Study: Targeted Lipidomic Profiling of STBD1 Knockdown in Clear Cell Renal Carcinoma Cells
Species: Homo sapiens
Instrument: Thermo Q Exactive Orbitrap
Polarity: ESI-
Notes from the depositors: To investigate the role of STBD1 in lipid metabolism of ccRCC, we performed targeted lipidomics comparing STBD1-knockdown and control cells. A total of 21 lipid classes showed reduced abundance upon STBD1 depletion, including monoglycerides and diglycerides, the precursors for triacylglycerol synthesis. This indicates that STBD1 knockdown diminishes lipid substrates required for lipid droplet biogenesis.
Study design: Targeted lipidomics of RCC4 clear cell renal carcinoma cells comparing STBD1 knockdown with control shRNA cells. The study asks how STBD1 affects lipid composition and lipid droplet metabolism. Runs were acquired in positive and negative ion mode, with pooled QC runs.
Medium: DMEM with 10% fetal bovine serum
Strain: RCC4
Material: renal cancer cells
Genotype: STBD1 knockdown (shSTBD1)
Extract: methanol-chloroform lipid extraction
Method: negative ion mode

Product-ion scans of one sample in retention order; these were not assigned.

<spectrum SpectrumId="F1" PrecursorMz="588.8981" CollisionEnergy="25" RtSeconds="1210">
<m_z>112.984 579.122 248.960 180.972 539.533 194.093 167.218 351.876 343.351 290.151</m_z>
<i>100.0 63.2 44.0 30.9 21.2 19.9 18.7 17.7 17.3 16.6</i>
</spectrum>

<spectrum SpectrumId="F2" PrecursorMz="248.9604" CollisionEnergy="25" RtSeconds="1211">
<m_z>112.984</m_z>
<i>100.0</i>
</spectrum>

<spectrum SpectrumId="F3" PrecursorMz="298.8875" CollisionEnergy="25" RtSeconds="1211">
<m_z>94.924 102.955 104.952 280.012 262.893</m_z>
<i>100.0 29.8 29.7 8.0 6.3</i>
</spectrum>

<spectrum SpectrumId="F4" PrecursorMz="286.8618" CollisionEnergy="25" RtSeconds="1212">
<m_z>92.927 97.478 102.955 104.608 274.784 247.528 127.766</m_z>
<i>100.0 17.9 7.6 5.6 4.9 4.6 4.4</i>
</spectrum>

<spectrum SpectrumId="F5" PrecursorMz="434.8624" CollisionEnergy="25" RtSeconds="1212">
<m_z>94.923 102.955 230.900 384.850 233.281 86.879</m_z>
<i>100.0 61.0 55.4 28.8 27.9 27.1</i>
</spectrum>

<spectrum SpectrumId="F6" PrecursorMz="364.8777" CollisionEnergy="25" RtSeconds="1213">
<m_z>92.927 102.956 228.903 168.960 89.104 245.311 91.927 107.869 108.039</m_z>
<i>100.0 68.2 18.7 11.2 11.1 10.8 10.4 10.2 9.0</i>
</spectrum>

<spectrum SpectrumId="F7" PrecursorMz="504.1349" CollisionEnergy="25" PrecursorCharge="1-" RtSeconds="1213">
<m_z>458.129 231.932 222.850 110.982</m_z>
<i>100.0 22.5 19.7 9.6</i>
</spectrum>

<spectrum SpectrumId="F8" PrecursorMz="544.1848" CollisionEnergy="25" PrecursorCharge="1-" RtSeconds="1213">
<m_z>498.183 112.897 104.876 206.838 117.128</m_z>
<i>100.0 22.7 20.9 19.7 19.3</i>
</spectrum>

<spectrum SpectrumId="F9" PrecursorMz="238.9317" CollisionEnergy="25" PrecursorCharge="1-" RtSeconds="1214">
<m_z>102.956 195.139 112.984 164.894 195.176 106.964</m_z>
<i>100.0 9.5 5.5 4.1 3.6 3.2</i>
</spectrum>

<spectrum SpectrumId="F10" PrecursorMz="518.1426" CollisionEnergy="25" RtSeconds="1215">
<m_z>409.137 482.165 119.945 458.136 499.818 500.909 395.871 233.823 151.921</m_z>
<i>100.0 59.1 49.8 34.8 25.7 25.4 24.8 22.1 20.5</i>
</spectrum>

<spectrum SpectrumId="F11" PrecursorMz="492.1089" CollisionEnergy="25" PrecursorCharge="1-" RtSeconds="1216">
<m_z>456.133 492.109 220.854 383.103 381.106 157.880 92.975 252.210 229.975</m_z>
<i>100.0 29.8 23.4 15.2 10.5 7.5 6.6 6.0 5.7</i>
</spectrum>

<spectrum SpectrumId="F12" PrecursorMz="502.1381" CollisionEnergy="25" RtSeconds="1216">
<m_z>456.133 220.852 97.480 141.685 121.544 255.471 90.508 171.299 153.634 153.358</m_z>
<i>100.0 31.2 14.8 12.9 12.5 11.9 11.4 11.4 10.2 10.1</i>
</spectrum>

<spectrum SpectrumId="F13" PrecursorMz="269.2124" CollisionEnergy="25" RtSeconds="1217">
<m_z>269.212 92.926 94.923 107.049 149.097 152.883 102.062 88.860</m_z>
<i>100.0 29.2 27.4 15.5 10.4 8.8 7.5 7.1</i>
</spectrum>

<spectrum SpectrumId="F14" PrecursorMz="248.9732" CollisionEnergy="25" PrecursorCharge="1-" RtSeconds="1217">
<m_z>248.973 112.984</m_z>
<i>100.0 0.7</i>
</spectrum>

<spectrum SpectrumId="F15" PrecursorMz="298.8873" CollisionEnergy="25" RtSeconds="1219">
<m_z>94.924 104.952 102.955 120.007</m_z>
<i>100.0 20.1 18.0 6.8</i>
</spectrum>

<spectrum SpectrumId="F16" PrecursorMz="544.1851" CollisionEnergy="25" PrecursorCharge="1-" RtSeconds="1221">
<m_z>498.178 302.247 176.492 191.774</m_z>
<i>100.0 23.2 20.3 20.1</i>
</spectrum>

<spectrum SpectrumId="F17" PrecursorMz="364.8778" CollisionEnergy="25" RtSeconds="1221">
<m_z>92.926 102.955 228.902 319.294 231.024 238.846</m_z>
<i>100.0 58.3 21.0 10.6 10.1 9.8</i>
</spectrum>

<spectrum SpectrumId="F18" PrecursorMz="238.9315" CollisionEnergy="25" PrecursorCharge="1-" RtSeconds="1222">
<m_z>102.955 195.138 112.984 151.112</m_z>
<i>100.0 10.7 7.7 3.6</i>
</spectrum>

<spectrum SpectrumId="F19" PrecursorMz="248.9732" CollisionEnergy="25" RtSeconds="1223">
<m_z>248.973 112.984</m_z>
<i>100.0 0.7</i>
</spectrum>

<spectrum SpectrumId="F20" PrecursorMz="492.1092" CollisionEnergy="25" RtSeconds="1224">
<m_z>456.132 220.853 492.110 383.105 148.193 424.141 377.370</m_z>
<i>100.0 39.0 38.1 13.6 11.1 10.2 9.7</i>
</spectrum>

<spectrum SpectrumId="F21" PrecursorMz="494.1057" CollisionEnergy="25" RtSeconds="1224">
<m_z>458.131 494.105 222.850 456.132 102.955 194.933 220.853 361.867 232.890 154.917 296.203 165.830 179.146</m_z>
<i>100.0 55.1 32.7 28.5 17.5 14.0 13.3 12.9 11.9 11.7 11.2 11.0 10.6</i>
</spectrum>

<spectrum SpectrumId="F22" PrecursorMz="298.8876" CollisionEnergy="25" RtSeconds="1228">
<m_z>94.924 102.955 104.953 252.998 75.007 75.972 190.774</m_z>
<i>100.0 18.3 18.1 11.7 10.5 8.5 8.1</i>
</spectrum>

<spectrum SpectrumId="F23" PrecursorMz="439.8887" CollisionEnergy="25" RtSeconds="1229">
<m_z>235.926 112.984 145.930 171.801 320.718 79.987</m_z>
<i>100.0 20.6 13.9 12.4 12.0 9.9</i>
</spectrum>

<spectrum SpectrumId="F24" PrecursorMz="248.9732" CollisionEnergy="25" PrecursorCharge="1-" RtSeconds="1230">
<m_z>248.973 112.984</m_z>
<i>100.0 2.5</i>
</spectrum>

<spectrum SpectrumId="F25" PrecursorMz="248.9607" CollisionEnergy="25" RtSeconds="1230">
<m_z>112.984</m_z>
<i>100.0</i>
</spectrum>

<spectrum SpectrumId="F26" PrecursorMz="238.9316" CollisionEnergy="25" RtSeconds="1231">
<m_z>102.956 112.984 206.941 87.908</m_z>
<i>100.0 8.7 8.0 4.5</i>
</spectrum>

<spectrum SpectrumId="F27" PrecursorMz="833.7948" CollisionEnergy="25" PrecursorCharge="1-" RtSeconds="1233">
<m_z>734.761 746.765 112.985 787.784 677.702 248.960 148.919 632.578 491.595</m_z>
<i>100.0 98.8 13.0 12.9 10.6 9.9 9.1 8.6 8.6</i>
</spectrum>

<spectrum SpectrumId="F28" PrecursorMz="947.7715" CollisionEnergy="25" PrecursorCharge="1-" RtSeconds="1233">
<m_z>115.919 158.975 100.932 112.984 531.255</m_z>
<i>100.0 83.2 29.5 8.7 2.0</i>
</spectrum>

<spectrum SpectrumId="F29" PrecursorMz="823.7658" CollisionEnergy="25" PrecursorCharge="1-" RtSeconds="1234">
<m_z>112.984 813.392 444.502 566.274 194.783 306.145 222.855</m_z>
<i>100.0 57.3 45.7 40.8 39.9 39.7 38.2</i>
</spectrum>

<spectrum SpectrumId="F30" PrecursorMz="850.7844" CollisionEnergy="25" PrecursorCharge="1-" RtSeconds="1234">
<m_z>306.919 238.931 112.984 102.955 248.960 374.907 316.947 442.894 180.972 384.937 170.943 583.365 90.973 185.152</m_z>
<i>100.0 94.9 51.5 42.6 36.5 33.5 24.0 22.4 15.9 12.4 11.3 9.9 7.8 7.1</i>
</spectrum>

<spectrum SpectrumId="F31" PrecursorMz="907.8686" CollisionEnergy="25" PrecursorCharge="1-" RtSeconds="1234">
<m_z>112.984 639.922 75.995 611.991 619.147 260.145 340.750 349.367 75.031</m_z>
<i>100.0 51.6 49.7 48.2 47.5 47.0 44.5 41.8 39.3</i>
</spectrum>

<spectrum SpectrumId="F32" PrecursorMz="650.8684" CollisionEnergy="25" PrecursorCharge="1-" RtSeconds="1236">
<m_z>174.955 242.943 310.930 242.920 378.921 230.238 442.965 97.922</m_z>
<i>100.0 96.6 40.3 14.7 14.3 13.4 9.6 9.2</i>
</spectrum>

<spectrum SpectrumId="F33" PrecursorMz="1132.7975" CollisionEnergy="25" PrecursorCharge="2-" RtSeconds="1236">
<m_z>316.948 248.960 112.984 384.938 452.924 97.476 588.898 520.909 180.973 419.873 345.718 634.362 664.856 230.684</m_z>
<i>100.0 85.3 83.7 79.3 59.3 58.2 42.8 42.0 18.2 17.3 17.1 16.6 15.5 15.2</i>
</spectrum>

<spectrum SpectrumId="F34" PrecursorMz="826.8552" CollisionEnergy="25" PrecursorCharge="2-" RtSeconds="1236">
<m_z>112.984 248.961 578.976 316.948 452.923 180.973 914.574 97.477 117.135 384.937 1425.525 1036.630 85.335 831.400</m_z>
<i>100.0 52.5 38.1 26.5 24.3 16.0 13.3 12.9 12.7 12.5 12.4 11.5 11.3 11.3</i>
</spectrum>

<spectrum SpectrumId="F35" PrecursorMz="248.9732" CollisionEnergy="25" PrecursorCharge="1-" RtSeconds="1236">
<m_z>248.973 112.984</m_z>
<i>100.0 3.5</i>
</spectrum>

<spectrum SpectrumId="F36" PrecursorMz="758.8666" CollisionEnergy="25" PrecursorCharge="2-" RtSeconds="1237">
<m_z>97.478 112.985 248.960 316.948 384.934 180.972 356.921 508.336 374.090 647.023 439.815 452.926 845.171 1030.318</m_z>
<i>100.0 98.7 65.2 44.0 32.3 24.8 19.0 18.5 18.2 17.6 17.4 17.2 17.1 16.9</i>
</spectrum>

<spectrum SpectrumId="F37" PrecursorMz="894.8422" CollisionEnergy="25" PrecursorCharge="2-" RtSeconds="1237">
<m_z>112.984 248.960 316.947 97.481 97.474 384.937 1200.804 1203.408 490.813 1421.353 525.906 1378.764 341.543 81.093</m_z>
<i>100.0 56.9 39.4 30.1 28.2 17.7 17.2 15.7 15.6 15.1 14.7 13.8 13.4 13.2</i>
</spectrum>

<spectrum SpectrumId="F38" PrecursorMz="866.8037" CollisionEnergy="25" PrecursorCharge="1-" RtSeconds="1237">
<m_z>322.904 390.892 458.879 526.866 112.984 254.917 594.857 306.920 402.236 316.289 672.343 474.093 655.397</m_z>
<i>100.0 94.8 76.4 66.0 30.0 22.8 10.6 10.3 9.9 9.4 9.1 8.8 8.8</i>
</spectrum>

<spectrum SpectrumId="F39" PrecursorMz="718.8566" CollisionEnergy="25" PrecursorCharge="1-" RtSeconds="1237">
<m_z>242.943 174.955 310.931 378.921 230.181 547.489 622.754 315.684 631.827 164.035</m_z>
<i>100.0 68.0 38.8 25.3 15.3 15.1 13.4 12.8 11.9 10.4</i>
</spectrum>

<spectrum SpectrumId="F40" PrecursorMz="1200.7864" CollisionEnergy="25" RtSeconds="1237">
<m_z>112.984 248.960 316.947 579.053 452.921 139.852 78.095 407.913 284.750 486.977</m_z>
<i>100.0 81.3 38.4 37.8 34.0 22.5 21.7 21.2 19.8 17.8</i>
</spectrum>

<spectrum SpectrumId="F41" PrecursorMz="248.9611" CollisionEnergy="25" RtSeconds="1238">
<m_z>112.984</m_z>
<i>100.0</i>
</spectrum>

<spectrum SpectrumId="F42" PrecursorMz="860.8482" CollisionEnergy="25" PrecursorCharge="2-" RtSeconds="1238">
<m_z>248.960 316.948 112.984 384.935 452.924 180.972 520.910 97.482 97.475 316.913 452.867 248.934 520.843 1096.076</m_z>
<i>100.0 92.2 50.4 45.2 29.3 15.7 10.6 10.2 8.3 6.4 5.4 5.3 4.8 3.6</i>
</spectrum>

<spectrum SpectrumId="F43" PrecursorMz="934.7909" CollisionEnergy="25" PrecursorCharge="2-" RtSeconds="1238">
<m_z>458.879 526.867 390.891 594.857 322.904 112.984 97.481 662.843 97.474 188.473 227.182 150.493 542.307 99.870</m_z>
<i>100.0 97.8 77.6 46.7 37.8 33.1 29.0 25.4 15.0 9.4 9.3 8.4 8.3 8.0</i>
</spectrum>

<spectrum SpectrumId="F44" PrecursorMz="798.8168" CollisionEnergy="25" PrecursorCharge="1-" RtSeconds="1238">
<m_z>322.904 390.892 458.880 254.916 526.867 112.984 238.932 587.861 336.118 334.137 112.958 84.943</m_z>
<i>100.0 69.7 45.5 39.6 31.4 10.8 7.6 6.6 5.8 5.7 5.4 5.4</i>
</spectrum>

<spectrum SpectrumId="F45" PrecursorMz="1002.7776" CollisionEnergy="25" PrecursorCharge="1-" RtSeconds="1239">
<m_z>390.892 526.871 458.881 322.904 594.853 112.984 522.158 913.395 535.337 662.839 254.917 300.873 102.913 97.041</m_z>
<i>100.0 87.2 81.5 76.0 54.3 29.9 20.0 19.6 18.5 17.3 16.8 15.9 15.7 14.3</i>
</spectrum>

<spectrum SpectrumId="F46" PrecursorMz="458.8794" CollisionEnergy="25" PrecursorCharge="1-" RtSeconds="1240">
<m_z>254.916 322.904 186.929 295.208 256.199 344.896 275.144 385.711 118.842</m_z>
<i>100.0 29.6 22.4 4.2 4.0 3.9 3.7 3.7 3.4</i>
</spectrum>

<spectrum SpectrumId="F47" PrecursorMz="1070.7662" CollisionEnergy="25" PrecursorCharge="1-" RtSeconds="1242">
<m_z>526.867 579.029 112.984 458.878 594.856 390.890 579.104 322.905 178.834 194.766 201.055</m_z>
<i>100.0 95.0 90.5 77.8 64.2 61.0 55.9 55.5 43.1 41.4 39.9</i>
</spectrum>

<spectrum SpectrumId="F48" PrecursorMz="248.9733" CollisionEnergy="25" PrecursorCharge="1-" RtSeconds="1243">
<m_z>248.973 112.984</m_z>
<i>100.0 2.6</i>
</spectrum>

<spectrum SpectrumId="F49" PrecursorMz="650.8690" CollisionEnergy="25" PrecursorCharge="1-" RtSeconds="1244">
<m_z>242.943 174.956 310.930 378.919 185.120 130.151</m_z>
<i>100.0 73.2 30.2 17.2 12.3 10.8</i>
</spectrum>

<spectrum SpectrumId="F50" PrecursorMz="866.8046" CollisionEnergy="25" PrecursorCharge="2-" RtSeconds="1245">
<m_z>390.891 458.876 322.903 526.867 97.478 112.984 594.856 254.916 338.419 442.400 457.915 529.302 102.271 76.485</m_z>
<i>100.0 83.8 65.0 60.5 60.1 30.1 23.1 20.1 16.8 16.2 15.5 15.2 14.7 13.8</i>
</spectrum>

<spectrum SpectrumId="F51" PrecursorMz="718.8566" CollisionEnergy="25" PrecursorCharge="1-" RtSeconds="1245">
<m_z>242.944 174.956 310.932 378.919 112.984 146.851 230.769 114.843 194.787 637.071</m_z>
<i>100.0 39.6 34.2 17.9 15.4 14.4 14.3 14.1 12.0 11.6</i>
</spectrum>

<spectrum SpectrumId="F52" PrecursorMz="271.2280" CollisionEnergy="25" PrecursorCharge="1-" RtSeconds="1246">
<m_z>271.227 92.072 199.854</m_z>
<i>100.0 13.9 13.3</i>
</spectrum>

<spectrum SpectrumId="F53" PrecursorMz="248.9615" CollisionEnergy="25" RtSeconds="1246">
<m_z>112.984</m_z>
<i>100.0</i>
</spectrum>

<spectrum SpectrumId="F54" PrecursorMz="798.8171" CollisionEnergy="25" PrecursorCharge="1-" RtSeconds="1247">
<m_z>322.905 390.892 458.880 254.916 112.984 526.870 772.302 526.798 519.021 351.193 497.565 141.086 86.920</m_z>
<i>100.0 81.1 72.0 41.1 36.0 29.2 22.6 21.7 17.8 17.1 16.8 16.0 15.5</i>
</spectrum>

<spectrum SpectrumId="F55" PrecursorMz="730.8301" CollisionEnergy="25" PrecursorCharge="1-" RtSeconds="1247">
<m_z>322.905 254.917 390.890 458.880 479.532 600.009 386.125 112.984 372.797</m_z>
<i>100.0 56.5 55.4 30.9 13.8 12.6 12.0 11.6 11.4</i>
</spectrum>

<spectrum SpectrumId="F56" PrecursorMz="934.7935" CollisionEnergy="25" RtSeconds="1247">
<m_z>390.891 322.904 579.006 526.866 458.878 112.983 254.917 172.918 324.666 81.982 116.079 578.898</m_z>
<i>100.0 84.9 82.0 81.5 71.4 43.4 30.6 29.8 29.7 29.5 28.9 27.5</i>
</spectrum>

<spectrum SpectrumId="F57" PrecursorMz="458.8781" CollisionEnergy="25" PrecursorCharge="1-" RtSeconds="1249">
<m_z>254.917 322.904 186.929 344.894 322.851</m_z>
<i>100.0 39.5 23.6 10.9 7.7</i>
</spectrum>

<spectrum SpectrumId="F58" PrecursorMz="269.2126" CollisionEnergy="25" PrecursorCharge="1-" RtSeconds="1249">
<m_z>269.212 128.851</m_z>
<i>100.0 10.6</i>
</spectrum>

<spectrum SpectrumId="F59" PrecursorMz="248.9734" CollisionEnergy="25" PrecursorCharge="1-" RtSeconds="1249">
<m_z>248.973 112.984</m_z>
<i>100.0 2.8</i>
</spectrum>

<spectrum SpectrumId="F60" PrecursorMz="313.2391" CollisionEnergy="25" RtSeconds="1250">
<m_z>75.007 313.240 176.900 244.891 124.137 115.980 268.049 86.876 237.831</m_z>
<i>100.0 80.2 44.0 25.0 22.9 22.8 21.7 20.5 20.3</i>
</spectrum>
